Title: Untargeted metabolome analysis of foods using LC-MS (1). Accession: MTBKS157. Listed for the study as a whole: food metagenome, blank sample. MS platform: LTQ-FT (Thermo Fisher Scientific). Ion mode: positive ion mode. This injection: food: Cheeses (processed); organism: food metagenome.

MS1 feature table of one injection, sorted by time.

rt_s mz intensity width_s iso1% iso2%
2487 964.825 3.4e5 81 - -
2487 460.358 1.8e5 31 - -
2487 502.203 1.8e5 22 - -
2491 675.374 9.2e5 13 - -
2491 922.329 6.1e5 13 - -
2491 840.967 5.4e5 13 - -
2491 785.441 4.1e5 22 - -
2491 1015.500 3.2e5 22 78 -
2491 732.394 2.9e5 22 - -
2496 706.902 1.1e6 17 - -
2496 606.345 9.7e5 13 - -
2496 671.356 8.7e5 17 - -
2496 849.081 6.7e5 17 - -
2496 459.263 4.8e5 26 27 -
2496 606.629 3.9e5 17 - -
2500 652.334 1.0e6 17 41 -
2500 812.454 8.2e5 22 40 -
2500 1060.349 8.1e5 21 - -
2500 618.537 7.9e5 17 - -
2500 917.486 7.6e5 17 - -
2500 606.201 7.1e5 17 - -
2500 1060.097 6.8e5 17 - -
2500 1028.889 5.1e5 17 187 -
2500 575.305 5.0e5 21 - -
2500 799.458 2.6e5 21 - -
2500 606.058 2.3e5 17 - -
2504 397.237 6.9e5 17 - -
2504 1093.549 6.0e5 17 - -
2504 1030.563 2.1e5 17 - -
2504 440.238 1.5e5 17 - -
2509 870.481 1.0e6 17 - -
2509 734.436 4.1e5 17 - -
2509 689.915 2.9e5 13 - -
2513 748.422 3.7e5 21 - -
2517 553.335 1.3e6 47 34 -
2517 1221.651 7.6e5 13 - -
2517 917.522 6.7e5 17 97 -
2517 959.675 3.2e5 34 - -
2517 802.433 2.7e5 13 - -
2517 751.440 2.2e5 21 - -
2517 482.096 1.3e5 25 - -
2521 582.341 1.1e6 17 - -
2521 755.649 4.9e5 17 - -
2521 755.208 4.4e5 17 - -
2521 783.900 2.6e5 21 - -
2521 846.071 1.6e5 47 - -
2525 531.962 1.3e6 13 103 -
2525 586.286 6.6e5 26 80 -
2525 869.989 5.6e5 13 - -
2525 925.483 5.4e5 17 - -
2525 613.799 3.8e5 60 - -
2525 777.415 3.0e5 17 - -
2525 614.739 2.7e5 47 - -
2525 552.421 2.5e5 47 - -
2525 673.218 2.4e5 77 - -
2525 610.560 1.7e5 81 - -
2525 562.070 1.6e5 60 - -
2525 481.132 1.6e5 43 - -
2525 963.990 1.6e5 21 - -
2525 674.478 1.6e5 56 - -
2530 717.377 4.6e5 26 83 -
2530 518.959 1.1e5 55 - -
2534 442.782 1.2e6 13 58 -
2534 568.767 9.5e5 17 52 -
2534 679.697 8.8e5 13 125 -
2534 809.402 4.3e5 21 88 -
2534 694.399 3.1e5 13 - -
2534 707.565 2.2e5 17 - -
2534 707.395 1.9e5 17 - -
2534 1076.066 1.1e5 34 - -
2538 1136.527 1.1e6 21 62 -
2538 732.718 1.1e6 13 - -
2538 743.250 8.2e5 21 - -
2538 1036.535 5.7e5 21 - -
2538 963.958 5.2e5 13 - -
2538 743.080 5.0e5 17 139 -
2538 360.213 4.0e5 13 - -
2538 912.487 2.7e5 26 - -
2538 906.471 2.2e5 26 - -
2538 994.021 1.1e5 26 - -
2543 801.897 6.7e5 17 - -
2543 1141.091 6.1e5 30 112 -
2543 602.998 4.5e5 21 80 -
2543 743.584 4.0e5 17 - -
2543 742.914 3.3e5 17 - -
2543 1142.600 3.3e5 26 - -
2543 921.473 1.6e5 34 - -
2547 625.303 1.1e6 17 - -
2547 683.381 1.1e6 17 83 -
2551 916.418 1.0e6 26 43 -
2551 724.236 2.0e5 17 - -
2555 697.046 4.1e5 27 - -
2555 606.277 1.8e5 18 - -
2560 942.518 1.1e6 18 - -
2560 613.326 9.3e5 18 - -
2560 724.348 6.3e5 18 - -
2560 1057.555 2.6e5 23 - -
2564 939.719 1.3e6 18 - -
2564 778.921 1.2e6 18 - -
2564 734.290 6.5e5 27 37 -
2564 797.481 6.1e5 18 - -
2564 588.080 4.0e5 18 - -
2564 587.829 3.3e5 18 - -
2564 837.619 2.5e5 23 - -
2564 810.449 2.1e5 28 121 -
2569 704.399 1.1e6 18 - -
2569 752.926 9.8e5 23 111 -
2569 810.611 2.9e5 32 - -
2569 483.069 1.8e5 63 - -
2574 562.950 5.3e5 32 - -
2574 789.181 4.0e5 37 - -
2574 614.737 3.9e5 18 - -
2574 959.681 3.4e5 46 - -
2574 615.794 2.6e5 46 - -
2574 967.405 2.4e5 36 - -
2574 519.208 2.3e5 45 - -
2578 811.499 1.2e6 18 - -
2578 1211.649 1.2e6 18 - -
2578 690.537 5.1e5 45 - -
2578 1127.648 2.8e5 36 - -
2578 886.426 2.7e5 18 - -
2578 747.088 2.1e5 18 - -
2583 847.679 6.8e5 18 - -
2583 847.880 4.9e5 18 - -
2583 782.301 4.1e5 22 - -
2583 782.426 3.8e5 23 - -
2583 1088.543 3.2e5 18 - -
2583 706.396 3.0e5 13 - -
2583 1052.563 2.0e5 23 - -
2583 695.269 1.1e5 37 - -
2587 570.319 4.2e5 27 - -
2587 981.511 2.5e5 22 - -
2587 608.336 1.8e5 23 - -
2592 610.753 1.0e6 18 - -
2592 452.767 7.9e5 14 - -
2592 828.944 4.7e5 18 130 -
2592 523.255 2.8e5 18 - -
2592 674.369 2.1e5 31 - -
2596 609.290 1.3e6 18 - -
2596 783.916 1.2e6 14 - -
2596 610.954 8.8e5 27 - -
2596 610.555 6.9e5 32 - -
2596 756.416 5.3e5 27 - -
2596 583.815 1.9e5 18 - -
2601 1056.565 1.2e6 18 - -
2601 906.469 8.5e5 26 50 -
2601 968.464 6.7e5 26 53 -
2601 772.424 5.5e5 18 - -
2601 608.006 3.0e5 23 - -
2601 853.434 2.1e5 22 - -
2601 830.463 1.7e5 22 - -
2601 891.293 1.6e5 35 - -
2606 745.399 8.8e5 18 - -
2606 997.310 7.4e5 22 - -
2606 479.738 7.2e5 21 - -
2606 996.312 6.6e5 18 - -
2606 670.498 6.4e5 18 - -
2606 670.371 6.1e5 18 - -
2606 765.708 4.9e5 18 - -
2606 776.334 4.6e5 22 - -
2606 570.035 4.5e5 18 - -
2606 747.419 4.2e5 14 - -
2606 823.260 2.3e5 22 - -
2606 686.212 1.8e5 18 - -
2610 870.978 8.2e5 21 107 -
2610 823.767 7.9e5 26 - -
2610 889.694 6.2e5 17 - -
2610 889.294 5.5e5 17 - -
2610 787.439 4.4e5 35 - -
2610 852.098 3.8e5 26 94 -
2610 901.006 1.5e5 31 - -
2610 993.516 1.1e5 31 - -
2614 1069.610 1.0e6 12 - -
2614 741.411 9.7e5 21 - -
2614 889.494 9.3e5 17 - -
2614 741.243 6.5e5 21 137 -
2614 964.818 3.5e5 53 - -
2614 890.477 3.2e5 44 - -
2614 673.222 2.4e5 35 - -
2614 480.489 1.5e5 17 - -
2614 560.756 1.4e5 44 - -
2614 854.981 1.3e5 31 - -
2618 892.037 1.3e6 22 - -
2618 593.081 9.6e5 17 - -
2618 847.059 1.7e5 57 - -
2618 674.479 1.6e5 49 - -
2622 935.049 1.1e6 18 106 -
2622 855.760 8.9e5 18 - -
2622 855.900 8.7e5 18 - -
2622 856.042 7.8e5 18 - -
2622 566.330 4.6e5 30 - -
2622 749.165 3.7e5 18 - -
2622 1318.655 3.3e5 27 - -
2622 913.508 3.0e5 31 - -
2622 684.381 2.6e5 18 - -
2622 749.415 2.5e5 22 - -
2622 561.192 2.2e5 35 - -
2622 788.446 1.7e5 49 - -
2627 672.673 1.1e6 18 - -
2627 605.867 1.0e6 18 - -
2627 558.330 4.9e5 18 - -
2627 992.546 4.7e5 18 - -
2627 749.291 3.2e5 18 - -
2627 1073.530 3.0e5 26 - -
2627 728.401 2.8e5 18 - -
2627 835.463 2.7e5 22 - -
2627 534.231 2.6e5 18 - -
2627 614.303 2.5e5 18 - -
2627 967.378 2.0e5 27 - -
2631 990.042 1.3e6 18 113 -
2631 619.333 1.2e6 14 - -
2631 907.507 7.9e5 14 - -
2631 960.013 5.7e5 22 100 -
2631 960.264 5.5e5 18 - -
2631 758.413 4.9e5 18 - -
2631 908.173 3.9e5 18 - -
2631 562.271 1.5e5 22 - -
2631 932.484 1.2e5 26 - -
2636 555.293 8.3e5 18 72 -
2636 782.152 5.3e5 18 - -
2636 1088.237 4.9e5 13 - -
2636 912.510 4.8e5 18 - -
2636 1088.574 4.2e5 13 - -
2636 843.456 3.8e5 22 - -
2636 782.580 3.2e5 18 - -
2636 613.818 3.0e5 27 - -
2636 782.293 2.9e5 18 - -
2636 1023.487 2.6e5 27 - -
2636 552.437 2.2e5 22 - -
2640 794.584 1.1e6 18 - -
2640 794.871 1.1e6 18 - -
2640 926.689 8.0e5 18 249 -
2640 794.441 7.3e5 18 - -
2640 795.015 6.7e5 22 - -
2640 867.467 5.5e5 18 53 -
2640 813.274 4.3e5 22 - -
2640 795.158 4.2e5 22 - -
2640 667.347 4.1e5 22 47 -
2640 867.721 4.1e5 18 - -
2640 772.404 4.0e5 18 39 -
2640 696.520 3.8e5 18 - -
2640 695.509 3.6e5 18 - -
2640 843.793 2.2e5 18 - -
2640 1156.287 1.3e5 22 - -
2645 812.439 1.1e6 22 158 -
2645 812.942 1.1e6 18 - -
2645 975.124 1.0e6 18 - -
2645 902.432 8.1e5 18 65 -
2645 1046.546 7.4e5 18 - -
2645 975.522 6.4e5 22 - -
2645 1046.293 6.4e5 18 92 -
2645 974.719 6.2e5 27 - -
2645 696.808 5.8e5 22 - -
2645 696.663 5.2e5 18 - -
2645 812.275 4.4e5 18 - -
2645 696.952 3.8e5 18 - -
2645 964.516 1.7e5 31 - -
2649 939.964 3.0e5 18 - -
2654 465.793 1.0e6 18 - -
2654 747.218 6.7e5 13 - -
2654 984.508 6.5e5 18 - -
2654 586.806 6.4e5 35 66 -
2654 765.386 4.3e5 17 - -
2654 747.419 3.9e5 17 - -
2654 1172.609 3.5e5 22 - -
2654 746.616 2.9e5 13 - -
2654 871.499 2.5e5 35 - -
2654 819.470 1.8e5 26 - -
2658 662.290 3.6e5 26 - -
2658 700.361 3.4e5 26 103 -
2658 848.934 1.2e5 31 - -
2662 204.123 1.8e5 26 - -
2666 1203.963 2.5e5 30 - -
2666 829.384 2.3e5 17 - -
2666 519.211 1.5e5 48 - -
2671 827.766 7.0e5 35 162 -
2675 821.389 4.4e5 22 - -
2675 688.380 4.0e5 22 115 -
2680 789.454 6.0e5 18 - -
2680 1242.693 5.5e5 27 - -
2680 776.925 5.0e5 18 - -
2680 609.290 3.1e5 31 - -
2684 835.458 8.3e5 18 - -
2689 1065.022 1.2e6 13 119 -
2689 693.880 7.0e5 18 - -
2689 832.454 6.7e5 18 - -
2689 854.452 4.9e5 27 - -
2689 694.045 4.5e5 18 - -
2693 1267.040 1.3e6 18 - -
2693 1085.589 6.5e5 18 186 -
2693 832.252 5.7e5 23 - -
2693 832.653 5.4e5 18 - -
2693 962.247 3.6e5 32 - -
2698 997.285 1.3e6 18 - -
2698 828.665 9.0e5 14 - -
2698 797.831 8.8e5 18 76 -
2698 829.065 8.7e5 18 - -
2698 828.862 8.6e5 18 - -
2698 713.388 7.3e5 27 - -
2698 998.038 7.2e5 18 - -
2698 1267.709 6.4e5 18 - -
2698 997.038 6.3e5 27 - -
2698 599.304 4.5e5 23 - -
2698 793.237 3.9e5 18 - -
2698 793.436 3.9e5 23 - -
2698 665.360 3.8e5 18 - -
2698 399.734 3.1e5 23 - -
2698 520.710 1.8e5 49 - -
2702 925.855 8.3e5 18 - -
2707 561.625 2.0e5 18 - -
2711 1018.960 7.2e5 23 - -
2711 759.996 2.3e5 32 - -
2716 886.485 8.2e5 28 - -
2716 989.501 7.3e5 23 71 -
2716 1225.596 7.1e5 18 - -
2716 1275.129 7.0e5 14 - -
2720 679.410 9.8e5 32 79 -
2720 1138.598 5.1e5 19 - -
2725 846.456 2.7e5 14 - -
2730 883.664 1.1e6 18 156 -
2730 607.803 6.8e5 18 - -
2730 901.161 6.5e5 13 - -
2730 757.713 5.3e5 18 - -
2730 690.545 3.8e5 22 - -
2730 612.643 2.8e5 98 - -
2734 913.839 1.2e6 17 144 -
2734 1371.264 5.0e5 17 - -
2734 640.365 4.8e5 26 - -
2734 518.462 1.4e5 40 - -
2738 910.158 1.3e6 22 154 -
2738 540.255 1.2e6 17 55 -
2738 987.357 1.1e6 13 - -
2738 986.756 1.0e6 13 - -
2738 987.158 1.0e6 13 - -
2738 1364.736 8.9e5 22 127 -
2738 986.957 8.6e5 18 - -
2738 1271.687 2.8e5 36 - -
2743 636.340 9.1e5 36 81 -
2743 1413.778 8.1e5 18 144 -
2743 1415.277 6.9e5 18 - -
2743 789.009 6.6e5 13 - -
2743 533.247 3.6e5 22 - -
2743 906.346 3.5e5 17 - -
2743 1081.833 2.9e5 22 - -
2747 1027.373 1.3e6 13 - -
2747 920.008 1.1e6 22 213 -
2747 1026.798 1.0e6 13 - -
2747 662.289 9.3e5 22 35 -
2752 507.293 9.9e5 18 - -
2756 848.716 9.1e5 17 - -
2756 847.963 5.4e5 17 - -
2756 823.446 4.6e5 21 - -
2761 887.241 1.1e6 13 - -
2761 1265.671 5.8e5 17 - -
2761 795.426 3.8e5 13 - -
2761 1182.637 3.5e5 16 - -
2765 802.522 8.6e5 13 - -
2765 401.763 5.5e5 21 - -
2773 959.680 3.2e5 65 - -
2776 527.649 1.2e6 15 - -
2776 527.365 9.7e5 15 - -
2776 527.721 8.9e5 20 - -
2776 527.293 7.0e5 15 - -
2776 351.778 6.6e5 15 - -
2776 351.588 6.3e5 15 - -
2776 351.825 3.9e5 15 - -
2781 552.437 5.3e5 25 - -
2781 562.069 5.0e5 51 - -
2781 561.194 4.4e5 38 - -
2781 351.540 4.0e5 20 - -
2785 519.209 5.4e5 20 - -
2785 460.367 3.5e5 29 - -
2790 789.184 4.9e5 33 - -
2790 784.787 4.5e5 18 - -
2790 481.134 3.7e5 45 - -
2790 610.565 3.6e5 66 - -
2790 613.690 3.3e5 33 - -
2798 552.444 5.7e5 32 - -
2803 795.428 1.3e6 16 - -
2803 795.631 1.3e6 20 - -
2803 1165.643 1.1e6 20 - -
2806 664.366 5.2e5 20 - -
2814 866.467 1.0e6 16 - -
2814 579.860 7.4e5 16 - -
2814 238.107 4.9e5 23 - -
2830 964.815 8.5e5 68 - -
2830 847.058 4.6e5 82 - -
2834 891.486 6.6e5 27 - -
2837 1129.411 3.4e5 29 - -
2841 612.643 8.2e5 88 - -
2841 1124.105 7.2e5 38 - -
2841 481.131 5.0e5 28 - -
2841 845.083 3.9e5 49 - -
2846 675.746 6.4e5 45 - -
2846 959.669 6.1e5 36 - -
2846 518.836 4.2e5 82 - -
2849 747.086 6.7e5 92 - -
2849 613.683 4.7e5 44 - -
2858 959.683 5.4e5 42 - -
2862 560.319 7.6e5 72 - -
